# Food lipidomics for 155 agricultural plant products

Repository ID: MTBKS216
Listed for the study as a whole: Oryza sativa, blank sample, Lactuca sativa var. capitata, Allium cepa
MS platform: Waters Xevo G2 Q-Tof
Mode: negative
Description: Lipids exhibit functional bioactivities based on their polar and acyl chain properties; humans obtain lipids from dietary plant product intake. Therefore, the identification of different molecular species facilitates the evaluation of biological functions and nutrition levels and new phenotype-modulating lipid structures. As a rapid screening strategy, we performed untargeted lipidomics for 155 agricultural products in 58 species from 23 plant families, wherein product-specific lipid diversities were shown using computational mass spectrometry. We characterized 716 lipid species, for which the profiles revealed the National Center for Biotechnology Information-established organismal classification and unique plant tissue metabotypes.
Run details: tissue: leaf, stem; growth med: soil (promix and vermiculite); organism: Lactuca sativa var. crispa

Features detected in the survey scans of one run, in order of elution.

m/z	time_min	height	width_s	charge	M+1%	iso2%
174.959	13.54	3.0e2	1	-	-	-
228.984	13.54	2.9e2	2	-	-	-
160.845	13.54	2.0e2	1	-	-	-
146.966	13.55	4.1e2	2	-	-	-
210.896	13.55	2.5e2	3	-	-	-
693.447	13.55	2.3e2	2	-	-	-
324.709	13.55	2.0e2	1	-	-	-
230.979	13.55	2.1e2	2	-	-	-
322.712	13.55	2.1e2	2	-	-	-
232.767	13.56	3.5e2	2	-	-	-
144.885	13.56	2.0e2	3	-	-	-
162.836	13.56	1.9e2	1	-	-	-
212.901	13.56	1.7e2	2	-	-	-
180.847	13.56	2.4e2	2	-	-	-
234.763	13.57	3.6e2	2	-	-	-
278.738	13.57	2.6e2	1	-	-	-
256.958	13.57	1.8e2	2	-	-	-
252.998	13.57	1.7e2	2	-	-	-
134.867	13.57	6.4e2	4	-	-	-
232.762	13.58	6.4e2	1	-	-	-
176.845	13.58	6.1e2	3	-	-	-
168.905	13.58	2.0e2	1	-	-	-
174.960	13.59	3.1e2	2	-	-	-
159.889	13.59	2.5e2	1	-	-	-
210.949	13.59	6.1e2	2	-	-	-
206.974	13.59	2.1e2	2	-	-	-
228.983	13.60	2.4e2	1	-	-	-
162.840	13.60	2.4e2	1	-	-	-
299.005	13.61	2.2e2	4	-	-	-
234.763	13.62	5.5e2	1	-	-	-
187.861	13.62	4.0e2	1	-	-	-
671.473	13.62	3.3e2	1	-	-	-
695.464	13.62	2.2e2	2	-	-	-
219.847	13.62	1.7e2	2	-	-	-
122.034	13.62	1.6e2	2	-	-	-
160.842	13.63	3.2e2	1	-	-	-
276.740	13.64	3.4e2	5	-	-	-
136.051	13.64	2.2e2	1	-	-	-
137.009	13.64	1.9e2	4	-	-	-
174.958	13.64	3.7e2	1	-	-	-
278.736	13.64	3.0e2	3	-	-	-
142.882	13.64	2.2e2	5	-	-	-
166.905	13.65	2.3e2	2	-	-	-
221.843	13.65	2.2e2	3	-	-	-
178.978	13.65	2.6e2	2	-	-	-
170.886	13.65	2.5e2	2	-	-	-
146.960	13.65	1.6e2	4	-	-	-
697.476	13.66	1.6e2	4	-	-	-
693.462	13.67	2.3e2	1	-	-	-
160.843	13.67	1.9e2	3	-	-	-
251.991	13.68	2.4e2	3	-	-	-
136.052	13.68	2.1e2	2	-	-	-
166.909	13.68	3.4e2	2	-	-	-
210.952	13.68	3.6e2	2	-	-	-
341.051	13.69	3.8e2	3	-	-	-
228.981	13.69	3.2e2	2	-	-	-
671.472	13.69	3.1e2	2	-	-	-
144.884	13.69	1.8e2	3	-	-	-
109.042	13.70	4.8e2	2	-	-	-
136.865	13.70	3.4e2	4	-	-	-
137.013	13.71	2.3e2	2	-	-	-
106.040	13.71	5.5e2	1	-	-	-
187.860	13.72	3.1e2	1	-	-	-
278.739	13.72	2.8e2	5	-	-	-
671.463	13.72	2.1e2	2	-	-	-
162.836	13.72	2.0e2	3	-	-	-
176.846	13.73	5.3e2	4	-	-	-
180.840	13.74	7.2e2	3	-	-	-
230.768	13.74	2.7e2	3	-	-	-
221.840	13.75	2.5e2	2	-	-	-
693.448	13.75	2.2e2	1	-	-	-
232.762	13.75	3.4e2	3	-	-	-
142.880	13.75	1.6e2	2	-	-	-
322.715	13.75	3.4e2	5	-	-	-
174.958	13.75	1.9e2	4	-	-	-
182.921	13.76	7.1e2	3	-	-	-
109.041	13.76	5.8e2	7	-	-	-
219.846	13.76	2.2e2	4	-	-	-
136.863	13.77	3.1e2	4	-	-	-
144.885	13.77	1.7e2	2	-	-	-
228.975	13.78	4.8e2	1	-	-	-
168.898	13.78	2.0e2	1	-	-	-
180.840	13.78	5.6e2	3	-	-	-
212.897	13.79	1.9e2	1	-	-	-
160.842	13.79	2.5e2	2	-	-	-
137.011	13.80	2.4e2	4	-	-	-
189.860	13.80	2.2e2	2	-	-	-
132.871	13.80	5.3e2	2	-	-	-
162.841	13.80	2.2e2	1	-	-	-
256.952	13.81	1.7e2	2	-	-	-
102.947	13.81	1.8e2	2	-	-	-
219.841	13.81	1.8e2	2	-	-	-
206.975	13.82	2.2e2	3	-	-	-
230.763	13.82	2.9e2	2	-	-	-
341.047	13.82	2.3e2	2	-	-	-
187.861	13.82	2.6e2	2	-	-	-
176.842	13.83	7.2e2	3	-	-	-
132.867	13.83	5.4e2	4	-	-	-
232.763	13.83	3.3e2	2	-	-	-
166.910	13.83	1.9e2	3	-	-	-
182.922	13.83	7.2e2	4	-	-	-
693.453	13.84	5.9e2	1	-	-	-
184.919	13.84	2.3e2	2	-	-	-
695.465	13.84	2.2e2	2	-	-	-
206.969	13.85	1.7e2	3	-	-	-
671.467	13.86	3.8e2	4	-	-	-
174.957	13.86	1.8e2	2	-	-	-
210.949	13.86	4.5e2	2	-	-	-
178.980	13.86	3.3e2	3	-	-	-
276.745	13.87	2.0e2	2	-	-	-
160.844	13.87	4.1e2	1	-	-	-
187.864	13.87	2.6e2	1	-	-	-
278.737	13.88	5.0e2	2	-	-	-
322.712	13.88	2.5e2	3	-	-	-
132.872	13.89	5.5e2	2	-	-	-
276.732	13.89	4.7e2	1	-	-	-
232.763	13.89	3.6e2	3	-	-	-
228.980	13.89	1.8e2	2	-	-	-
206.972	13.90	1.9e2	2	-	-	-
168.905	13.90	1.6e2	1	-	-	-
146.962	13.90	1.6e2	1	-	-	-
109.041	13.91	5.9e2	5	-	-	-
166.910	13.91	2.5e2	1	-	-	-
260.943	13.92	2.6e2	2	-	-	-
189.862	13.92	2.2e2	1	-	-	-
182.955	13.92	1.6e2	3	-	-	-
142.883	13.92	1.9e2	2	-	-	-
212.897	13.92	1.8e2	2	-	-	-
176.841	13.92	5.8e2	2	-	-	-
136.861	13.92	5.5e2	2	-	-	-
144.881	13.92	2.8e2	4	-	-	-
162.841	13.93	1.9e2	2	-	-	-
166.911	13.94	2.3e2	1	-	-	-
141.869	13.94	2.0e2	1	-	-	-
123.055	13.94	1.6e2	3	-	-	-
295.042	13.94	4.1e2	1	-	-	-
210.953	13.94	3.6e2	2	-	-	-
137.009	13.94	1.8e2	3	-	-	-
341.044	13.95	2.5e2	2	-	-	-
136.053	13.95	1.6e2	3	-	-	-
180.840	13.96	6.1e2	4	-	-	-
276.738	13.96	1.9e2	1	-	-	-
219.840	13.96	3.9e2	1	-	-	-
221.841	13.96	3.7e2	1	-	-	-
234.764	13.98	2.2e2	2	-	-	-
280.738	13.98	2.1e2	3	-	-	-
320.714	13.99	2.2e2	2	-	-	-
109.040	13.99	5.4e2	6	-	-	-
322.717	13.99	3.2e2	3	-	-	-
130.039	13.99	3.0e2	2	-	-	-
695.467	14.00	2.2e2	7	-	-	-
106.045	14.01	1.8e2	2	-	-	-
137.012	14.01	3.0e2	2	-	-	-
671.453	14.02	3.5e2	1	-	-	-
276.739	14.02	3.0e2	3	-	-	-
228.978	14.04	2.6e2	5	-	-	-
221.842	14.04	3.6e2	3	-	-	-
174.956	14.04	2.4e2	2	-	-	-
206.969	14.05	2.4e2	1	-	-	-
182.951	14.05	2.2e2	3	-	-	-
144.882	14.05	2.4e2	3	-	-	-
106.041	14.06	2.5e2	2	-	-	-
168.906	14.06	2.4e2	2	-	-	-
195.816	14.06	1.7e2	2	-	-	-
182.922	14.06	6.2e2	4	-	-	-
180.840	14.06	5.6e2	4	-	-	-
124.054	14.06	1.9e2	2	-	-	-
168.890	14.06	1.7e2	1	-	-	-
219.846	14.07	3.2e2	4	-	-	-
320.716	14.07	2.7e2	4	-	-	-
206.973	14.07	2.5e2	3	-	-	-
671.467	14.08	1.7e2	2	-	-	-
166.905	14.08	2.4e2	1	-	-	-
178.977	14.09	3.1e2	4	-	-	-
252.997	14.09	2.5e2	1	-	-	-
672.467	14.10	2.1e2	1	-	-	-
162.840	14.10	3.6e2	2	-	-	-
693.455	14.10	2.2e2	1	-	-	-
123.059	14.11	1.7e2	1	-	-	-
160.841	14.12	1.9e2	1	-	-	-
195.812	14.12	1.6e2	2	-	-	-
203.935	14.12	2.0e2	2	-	-	-
187.866	14.12	2.2e2	1	-	-	-
219.850	14.13	2.5e2	2	-	-	-
109.039	14.14	4.6e2	4	-	-	-
136.862	14.14	2.7e2	3	-	-	-
278.742	14.15	2.1e2	5	-	-	-
132.868	14.15	6.8e2	5	-	-	-
182.921	14.15	4.9e2	1	-	-	-
252.999	14.15	2.3e2	2	-	-	-
203.942	14.15	1.7e2	2	-	-	-
160.850	14.16	1.6e2	2	-	-	-
160.841	14.16	2.8e2	2	-	-	-
671.469	14.17	2.4e2	3	-	-	-
320.720	14.17	2.3e2	2	-	-	-
341.046	14.17	4.6e2	1	-	-	-
178.978	14.17	4.1e2	3	-	-	-
232.762	14.17	4.0e2	2	-	-	-
162.842	14.17	2.6e2	2	-	-	-
136.866	14.18	2.3e2	2	-	-	-
